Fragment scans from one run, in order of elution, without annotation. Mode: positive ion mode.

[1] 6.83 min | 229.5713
216.0176 6.7; 215.0162 100.0; 197.0065 64.8; 179.9973 3.4;
178.9961 34.4; 165.9891 3.2; 163.0714 3.4; 160.9844 16.7;
116.9978 3.5; 106.0363 3.9; 105.0315 88.3; 95.0457 7.8;
77.0371 5.6

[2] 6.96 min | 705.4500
703.9353 11.2; 703.4323 30.9; 702.9299 66.8; 702.4270 88.2;
495.2639 11.2; 452.2416 6.0; 451.2386 18.1; 407.2109 16.8;
365.1413 10.6; 363.1840 7.9; 292.2401 8.2; 291.2372 48.2;
248.2120 11.0; 247.2099 55.9; 221.1424 13.2; 210.1224 6.2;
209.1204 6.6; 188.1065 9.9; 177.1154 44.3; 175.1000 6.3;
166.0932 18.1; 165.0942 18.7; 155.1023 10.8; 149.0983 9.7;
147.0832 13.2; 146.0970 10.3; 144.0802 22.7; 133.0886 100.0;
124.0830 14.9; 121.0672 28.9; 117.0933 6.4; 102.0700 16.0;
89.0616 47.4; 87.0458 7.5; 85.1035 7.5; 71.0873 6.2

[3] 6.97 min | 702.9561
539.2902 5.6; 495.2656 15.4; 452.2424 6.8; 451.2377 19.8;
407.2115 18.2; 365.1423 7.0; 363.1850 8.0; 292.2412 8.9;
291.2372 50.3; 273.2283 6.0; 248.2133 9.7; 247.2100 70.0;
221.1436 13.4; 210.1217 7.1; 209.1211 7.3; 188.1064 12.4;
177.1153 56.9; 175.0996 9.7; 166.0936 23.7; 165.0945 24.5;
155.1026 8.6; 149.0989 13.1; 147.0831 17.0; 146.0975 10.0;
144.0801 27.1; 134.0917 6.7; 133.0884 100.0; 131.0741 9.4;
124.0831 18.6; 121.0673 31.9; 102.0701 14.1; 89.0617 49.4;
87.0460 12.2; 85.1029 11.0; 71.0875 6.8

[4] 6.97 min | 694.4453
692.4124 8.0; 691.9125 9.3; 691.4142 15.9; 669.8943 12.3;
669.3922 18.9; 539.2925 8.5; 496.2694 6.4; 495.2640 19.3;
452.2403 8.9; 451.2384 29.4; 408.2156 6.4; 407.2108 25.0;
363.1860 11.1; 292.2399 9.2; 291.2373 44.9; 273.2268 6.9;
248.2140 9.8; 247.2109 56.9; 221.1425 13.2; 188.1069 10.9;
177.1154 40.6; 175.1007 6.8; 166.0943 21.2; 165.0946 17.8;
149.0985 11.7; 147.0833 24.1; 144.0798 23.1; 135.0835 6.3;
133.0885 100.0; 131.0735 9.1; 121.0674 23.4; 117.0933 7.6;
89.0617 52.7; 87.0462 9.7; 85.1032 9.3; 71.0877 6.6

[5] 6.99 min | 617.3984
615.8755 10.5; 615.3759 30.2; 614.8741 63.7; 614.3719 100.0;
558.0255 6.1; 540.0148 15.2; 495.2632 8.5; 477.9966 7.0;
451.2399 13.6; 407.2101 11.6; 363.1848 4.5; 292.2393 6.6;
291.2376 21.9; 248.2126 7.6; 247.2097 40.8; 221.1416 6.5;
188.1062 5.5; 177.1153 29.8; 166.0945 10.9; 165.0939 17.2;
163.1150 4.4; 155.1031 7.2; 149.0985 6.7; 147.0828 13.2;
146.0966 6.6; 144.0803 13.4; 133.0884 63.3; 124.0829 12.3;
121.0668 33.8; 102.0694 11.5; 89.0614 36.0; 87.0466 7.3;
85.1031 6.6; 80.0569 4.4

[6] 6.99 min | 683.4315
683.4227 100.0; 681.9207 1.4; 681.4190 5.2; 680.9155 11.2;
680.4130 14.7; 495.2642 1.9; 451.2378 3.0; 407.2116 2.9;
366.1443 1.4; 365.1447 1.3; 363.1844 1.2; 292.2399 1.3;
291.2367 5.6; 248.2132 1.4; 247.2098 7.0; 221.1417 2.1;
210.1213 1.1; 188.1072 2.0; 177.1150 6.2; 166.0936 3.2;
165.0936 2.6; 155.1015 1.8; 149.0993 1.5; 147.0833 2.5;
146.0975 1.3; 144.0797 3.6; 134.0915 1.1; 133.0885 13.4;
131.0733 1.0; 124.0828 2.6; 121.0671 5.1; 102.0697 1.9;
89.0616 7.2; 87.0464 1.0; 85.1034 1.2; 80.0560 0.9

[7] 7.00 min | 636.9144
633.4283 7.4; 539.2924 7.7; 495.2641 18.1; 451.2388 27.4;
408.2132 7.3; 407.2106 23.7; 363.1829 10.6; 292.2391 10.5;
291.2369 48.6; 248.2141 11.8; 247.2097 74.4; 221.1423 15.9;
210.1217 7.8; 188.1067 14.9; 177.1158 56.4; 166.0936 21.1;
165.0939 23.7; 155.1017 8.4; 149.0986 13.4; 147.0833 24.6;
146.0959 10.4; 144.0799 29.4; 133.0885 100.0; 131.0731 8.4;
124.0831 19.5; 121.0671 40.2; 102.0693 14.2; 89.0618 69.6;
87.0460 11.3; 85.1029 12.7

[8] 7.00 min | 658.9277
539.2935 7.7; 495.2634 14.8; 452.2413 7.1; 451.2385 26.4;
407.2088 24.7; 365.1410 6.7; 363.1840 7.9; 292.2420 8.6;
291.2370 56.7; 248.2129 11.9; 247.2099 71.6; 221.1420 17.8;
188.1061 12.3; 177.1152 49.3; 175.0993 6.9; 166.0936 25.8;
165.0941 24.3; 163.1143 8.2; 155.1031 9.3; 149.0988 13.5;
147.0832 22.7; 146.0965 8.3; 144.0798 32.9; 135.0831 6.9;
134.0913 6.7; 133.0884 100.0; 131.0723 7.8; 124.0829 18.7;
121.0672 43.4; 102.0693 11.9; 89.0618 67.2; 87.0464 14.1;
85.1026 9.9

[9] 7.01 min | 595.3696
595.3650 100.0; 593.8575 1.5; 593.3586 6.2; 592.8580 12.2;
592.3560 16.2; 495.2623 1.7; 451.2359 2.7; 407.2088 2.4;
363.1809 0.9; 292.2397 0.8; 291.2365 3.7; 248.2115 1.4;
247.2092 6.5; 221.1411 0.9; 188.1062 0.9; 177.1147 4.5;
166.0923 2.0; 165.0924 2.2; 149.0981 1.3; 147.0826 2.1;
144.0790 2.3; 135.0829 1.0; 133.0876 9.2; 124.0821 1.8;
121.0669 5.6; 102.0686 1.5; 89.0613 6.4; 87.0459 1.1;
85.1031 1.3; 80.0567 0.9; 71.0877 0.8

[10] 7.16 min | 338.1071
338.1064 100.0; 318.2055 17.6; 277.0933 24.7; 251.0761 22.4;
233.0695 20.3; 215.0251 28.9; 207.0527 34.8; 197.0101 18.2;
163.0753 21.2; 161.0669 16.8; 149.0159 21.6; 105.0331 27.5;
95.0867 16.1

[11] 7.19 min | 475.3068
475.3068 100.0; 473.8025 2.9; 473.3442 83.1; 472.7969 15.0;
472.2957 23.8; 251.0777 3.1; 233.0657 2.7; 177.1097 3.5;
144.0762 2.5; 133.0849 9.4; 89.0600 5.9

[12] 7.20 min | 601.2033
601.2037 100.0; 599.3555 2.3; 481.1701 0.8; 480.1682 3.6;
479.1664 13.3; 421.1263 1.1; 409.1234 1.0; 383.0982 1.0;
382.0967 4.2; 381.0938 22.1; 365.1362 2.7; 261.2214 1.7;
261.1085 1.6; 234.0802 2.4; 233.0780 18.5; 177.1124 2.1;
163.0754 1.1; 149.0589 1.0; 147.0806 0.7; 133.0861 4.1;
121.0644 1.0; 105.0338 0.7; 89.0598 3.0; 85.1019 0.9

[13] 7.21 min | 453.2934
453.2937 100.0; 451.7882 3.0; 451.2902 10.8; 450.7852 34.3;
450.2846 56.0; 429.2731 2.0; 428.2717 6.4; 409.1757 2.7;
296.1938 3.2; 287.0626 2.0; 285.0645 2.0; 277.0962 3.8;
251.0801 8.8; 251.0558 3.5; 233.0719 4.4; 207.0508 3.4;
205.0517 4.9; 177.1126 8.4; 149.0605 5.5; 146.0964 2.2;
144.0765 2.2; 133.0851 12.4; 124.0795 2.0; 109.1001 2.4;
102.0679 2.0; 89.0608 10.1; 85.1033 3.2; 71.0847 2.7

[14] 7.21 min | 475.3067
475.3061 100.0; 473.8044 3.2; 473.3434 55.0; 472.7988 24.8;
472.2970 39.6; 450.7848 2.0; 375.1987 2.1; 333.1926 1.8;
277.0954 3.8; 251.0813 3.0; 221.1383 2.3; 207.0544 1.9;
177.1117 5.6; 144.0767 2.5; 133.0860 8.0; 89.0598 7.2;
87.0439 2.2; 85.1014 1.9

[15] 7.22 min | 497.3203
497.3195 100.0; 495.3108 6.5; 494.8133 13.6; 494.3088 20.9;
415.1822 1.2; 377.2132 1.2; 340.2226 1.5; 333.1908 2.0;
296.1927 1.3; 289.1613 1.2; 277.0934 1.8; 261.1068 1.6;
251.0802 3.1; 241.2139 1.3; 240.1111 1.6; 221.1368 1.6;
218.1022 1.1; 207.0518 1.3; 177.1129 5.0; 144.0755 2.5;
133.0865 7.5; 102.0682 1.4; 89.0601 7.4

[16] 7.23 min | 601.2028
601.2033 100.0; 599.3559 1.7; 480.1714 3.4; 479.1660 12.9;
409.1255 0.9; 382.0962 6.2; 381.0937 27.4; 365.1352 2.0;
261.2213 1.1; 261.1095 1.1; 234.0820 3.4; 233.0778 21.3;
177.1101 1.6; 163.0735 1.2; 149.0603 1.4; 133.0857 4.8;
121.0651 1.0; 105.0347 0.9; 89.0600 2.7

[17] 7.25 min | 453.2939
453.2922 100.0; 451.7833 2.4; 451.2883 16.0; 450.7851 47.3;
450.2842 72.8; 428.2700 5.9; 419.2267 3.0; 331.1709 2.5;
296.1965 3.4; 277.0967 5.6; 275.1100 2.9; 262.1215 2.7;
251.0758 7.8; 241.2159 2.2; 233.0678 5.1; 207.0534 6.9;
205.0881 2.5; 177.1135 8.3; 149.0596 2.4; 144.0762 2.2;
133.0859 15.0; 89.0600 13.4; 85.1016 3.0

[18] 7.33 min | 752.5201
752.5205 39.6; 751.5170 100.0

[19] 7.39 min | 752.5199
752.5204 38.7; 751.5167 100.0

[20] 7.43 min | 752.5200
752.5205 38.2; 751.5170 100.0

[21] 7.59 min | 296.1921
296.1925 100.0; 278.0938 4.8; 277.0959 34.3; 275.1917 7.2;
274.1741 10.4; 252.1670 5.4; 252.0791 4.5; 251.0818 54.0;
233.0691 31.6; 225.0606 8.8; 215.0200 9.1; 208.0572 5.3;
207.0535 50.3; 205.0913 27.1; 197.0107 8.9; 189.0410 12.0;
183.0775 36.3; 181.0394 24.3; 167.0204 4.4; 163.0279 31.7;
161.0649 39.7; 161.0152 4.2; 149.0488 4.4; 148.0604 4.1;
145.0203 14.6; 143.0031 4.3; 140.0419 4.3; 139.0536 18.5;
137.0121 7.0; 119.0012 8.6; 100.9901 8.5

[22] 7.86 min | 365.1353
365.1339 100.0; 243.0974 7.0

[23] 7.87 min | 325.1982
325.1996 55.9; 323.1846 14.0; 215.0187 14.9; 197.0104 14.5;
187.2235 12.2; 186.2215 100.0; 184.2048 16.9

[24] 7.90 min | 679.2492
677.4796 66.3; 366.1389 21.2; 365.1351 100.0; 338.1064 10.4;
337.1040 42.7

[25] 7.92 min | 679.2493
677.4798 57.3; 367.1434 3.0; 366.1389 19.9; 365.1348 100.0;
338.1072 9.9; 337.1031 46.3

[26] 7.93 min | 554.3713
554.3707 100.0; 552.3676 2.7; 551.8613 3.2; 551.3602 3.9;
517.3401 1.5; 505.3291 1.9; 447.2965 1.5; 389.2456 2.2;
371.2360 1.3; 369.3310 1.5; 331.2160 1.8; 175.1348 1.7;
133.0868 1.6; 117.0919 2.0; 113.1331 1.2; 89.0628 2.2

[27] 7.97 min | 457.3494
457.3487 100.0; 455.3340 26.5; 454.3199 2.1; 439.3524 1.6;
425.3388 1.7; 421.3450 2.4; 411.3585 2.0; 379.3396 1.5;
239.1774 1.4; 203.1847 1.4; 171.1159 1.5; 149.0593 2.1;
119.0855 2.0; 105.0700 1.6

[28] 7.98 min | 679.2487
677.4799 37.2; 367.1409 3.6; 366.1386 25.8; 365.1346 100.0;
338.1074 9.6; 337.1039 50.4

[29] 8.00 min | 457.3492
457.3484 100.0; 455.3341 15.1; 439.3489 0.8; 197.0088 1.9;
151.0044 1.6; 145.1015 1.0; 133.1024 1.0; 123.1181 0.8;
121.0997 1.1

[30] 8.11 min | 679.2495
515.4034 3.2; 514.4086 8.8; 367.1400 3.3; 366.1378 21.7;
365.1351 100.0; 338.1083 9.4; 337.1037 48.7

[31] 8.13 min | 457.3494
457.3488 100.0; 455.3337 17.3; 440.3284 0.6; 439.3578 0.7;
421.3424 1.6; 215.1481 0.5; 173.1299 0.7; 149.0605 1.1;
95.0857 0.6

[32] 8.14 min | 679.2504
514.4088 5.3; 367.1414 4.0; 366.1380 25.2; 365.1347 100.0;
338.1078 7.9; 337.1033 48.5

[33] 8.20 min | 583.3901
583.3916 100.0; 581.8868 1.3; 581.3912 1.8; 580.8871 1.5;
580.3831 1.9; 563.3835 1.5; 558.0130 3.1; 447.2944 1.3;
394.1312 1.6; 337.1023 2.2; 264.9966 2.1; 264.0014 5.5;
262.9956 15.3; 244.9856 3.3; 236.0119 2.5; 234.9977 6.4;
218.9979 1.4; 216.9848 2.2; 181.9946 1.7; 180.9887 5.4;
175.1327 1.9; 163.9798 1.3; 162.9800 2.2; 157.0992 1.9;
149.0594 1.4; 125.0927 1.4

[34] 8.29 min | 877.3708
877.3701 100.0; 875.4794 0.7; 875.4019 0.6; 874.4183 1.5;
873.5524 0.5; 873.4201 0.5; 572.5200 1.0; 554.5162 1.4;
400.1042 0.5; 374.0854 0.6; 373.0722 0.5; 366.1371 0.7;
359.0609 0.9; 358.0685 3.1; 357.0652 11.8; 356.0695 9.8;
355.0695 6.7; 350.1407 0.8; 337.1087 0.6; 287.0035 0.5;
286.0049 0.7; 285.0065 0.8; 208.1106 0.5; 204.0850 4.6;
191.0726 0.5; 186.0762 1.8; 177.1128 0.8; 159.1024 0.5;
147.0471 1.5; 133.0845 1.5; 126.0546 1.0; 89.0593 1.1

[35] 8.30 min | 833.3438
833.3439 100.0; 375.0769 0.5; 359.0643 0.9; 358.0672 2.4;
357.0672 9.0; 356.0691 6.8; 355.0687 4.1; 287.0057 0.6;
286.0119 1.0; 285.0086 0.9; 195.0484 0.6; 191.0743 0.5;
184.0740 0.6; 147.0472 0.7; 133.0861 1.0; 89.0599 0.6

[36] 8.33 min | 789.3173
789.3177 100.0; 787.5085 0.5; 786.5079 0.5; 475.3166 0.6;
445.2331 1.0; 375.0787 0.9; 359.0635 0.7; 358.0669 3.1;
357.0665 8.2; 356.0684 4.7; 355.0677 2.8; 287.0092 0.6;
286.0104 0.8; 285.0065 0.6; 191.0736 0.6; 184.0726 2.4;
163.0783 0.5; 148.0479 0.6; 147.0465 2.1; 133.0859 1.0

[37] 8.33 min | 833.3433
833.3436 100.0; 831.5464 0.8; 831.4647 0.6; 831.4100 0.7;
830.5277 0.7; 830.4025 1.3; 829.5159 1.3; 375.0707 0.8;
373.0910 0.7; 359.0613 1.1; 358.0663 3.0; 357.0676 10.1;
356.0683 7.5; 355.0698 5.9; 301.0587 0.6; 287.0054 0.9;
286.0057 0.6; 285.0110 0.7; 184.0733 2.0; 177.0371 0.6;
147.0471 1.8; 145.0661 0.7; 133.0847 1.4; 119.0509 0.6

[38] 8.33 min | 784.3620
784.3622 3.4; 373.0796 6.0; 358.0668 4.1; 357.0654 21.7;
356.0688 31.6; 355.0688 100.0; 299.0609 3.2; 285.0096 9.3;
191.0711 3.8; 184.0730 3.1; 147.0476 15.3; 145.0670 3.6;
133.0853 6.9; 89.0599 4.6

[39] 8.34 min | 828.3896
828.3823 6.4; 825.4286 3.5; 589.3135 4.3; 373.0800 3.8;
358.0666 6.0; 357.0668 22.8; 356.0697 37.4; 355.0685 100.0;
299.0629 3.2; 285.0068 10.5; 195.0504 3.6; 191.0716 7.0;
189.0949 4.2; 184.0739 4.5; 177.1117 6.4; 163.0773 3.2;
147.0460 9.1; 145.0671 4.4; 133.0868 12.7

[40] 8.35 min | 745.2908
745.2910 100.0; 359.0654 1.0; 358.0669 2.1; 357.0677 7.8;
356.0706 2.7; 355.0695 1.8; 287.0046 0.7; 286.0087 0.5;
285.0098 0.6; 184.0742 0.9; 147.0471 1.5; 133.0851 0.7;
89.0601 0.5

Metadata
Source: Homo sapiens
Acquired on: maXis
Study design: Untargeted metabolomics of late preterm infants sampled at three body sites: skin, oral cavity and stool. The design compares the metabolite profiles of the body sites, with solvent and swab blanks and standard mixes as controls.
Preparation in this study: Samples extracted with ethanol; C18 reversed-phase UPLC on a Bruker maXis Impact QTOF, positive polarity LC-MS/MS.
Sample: method: C18 RP-UPLC maXis Impact positive mode; clinical group: healthy late preterm infant; material: feces
